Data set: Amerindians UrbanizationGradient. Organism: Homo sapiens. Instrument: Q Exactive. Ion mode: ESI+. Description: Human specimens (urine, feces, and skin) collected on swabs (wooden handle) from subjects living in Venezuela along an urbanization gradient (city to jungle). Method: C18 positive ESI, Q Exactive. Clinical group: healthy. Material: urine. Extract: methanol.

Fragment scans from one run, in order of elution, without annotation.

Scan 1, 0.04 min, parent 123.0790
[79.0545, 8]
[82.0527, 100]
[95.0492, 4]
[105.0336, 11]

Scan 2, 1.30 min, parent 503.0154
[185.0119, 9]
[231.0627, 7]
[233.0362, 9]
[247.0267, 7]
[260.0235, 7]
[261.0317, 8]
[265.0380, 66]
[283.0485, 100]
[293.0323, 10]
[301.0592, 7]
[308.0260, 23]
[309.0285, 8]
[326.0374, 20]
[327.0394, 8]
[327.1190, 17]
[344.9954, 75]
[363.0055, 95]
[407.0940, 11]

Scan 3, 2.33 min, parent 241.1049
[81.0701, 11]
[93.0700, 10]
[95.0857, 12]
[99.0441, 11]
[107.0856, 8]
[119.0855, 8]
[120.0810, 11]
[121.1011, 9]
[130.0501, 9]
[149.0963, 7]
[153.0184, 16]
[159.1172, 8]
[167.0703, 8]
[177.0912, 11]
[205.1229, 12]
[223.0969, 13]
[231.0543, 9]
[241.1053, 100]

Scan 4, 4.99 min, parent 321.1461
[55.0549, 6]
[91.0548, 6]
[95.0857, 11]
[105.0702, 7]
[107.0856, 8]
[109.0306, 5]
[117.0700, 7]
[119.0859, 7]
[131.0857, 7]
[145.0652, 13]
[165.0923, 8]
[171.0801, 5]
[211.9758, 6]
[264.9208, 6]
[303.2317, 8]
[321.1455, 100]

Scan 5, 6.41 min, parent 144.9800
[62.9295, 17]
[103.9556, 10]
[121.9662, 100]
[144.9822, 6]

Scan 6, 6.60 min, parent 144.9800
[62.9295, 17]
[103.9556, 10]
[121.9662, 100]
[144.9823, 6]

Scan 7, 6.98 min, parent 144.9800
[62.9295, 17]
[103.9556, 11]
[121.9662, 100]
[144.9822, 6]

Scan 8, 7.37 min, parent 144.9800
[62.9295, 17]
[103.9555, 11]
[121.9661, 100]
[144.9822, 6]

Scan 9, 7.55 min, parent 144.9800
[62.9295, 16]
[103.9555, 10]
[121.9661, 100]
[144.9821, 7]

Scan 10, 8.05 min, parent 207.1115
[84.9599, 100]
[102.9704, 24]
[115.9641, 4]
[120.9811, 13]
[125.9863, 14]
[131.0494, 11]
[143.9970, 42]
[162.0077, 6]
[207.1111, 32]
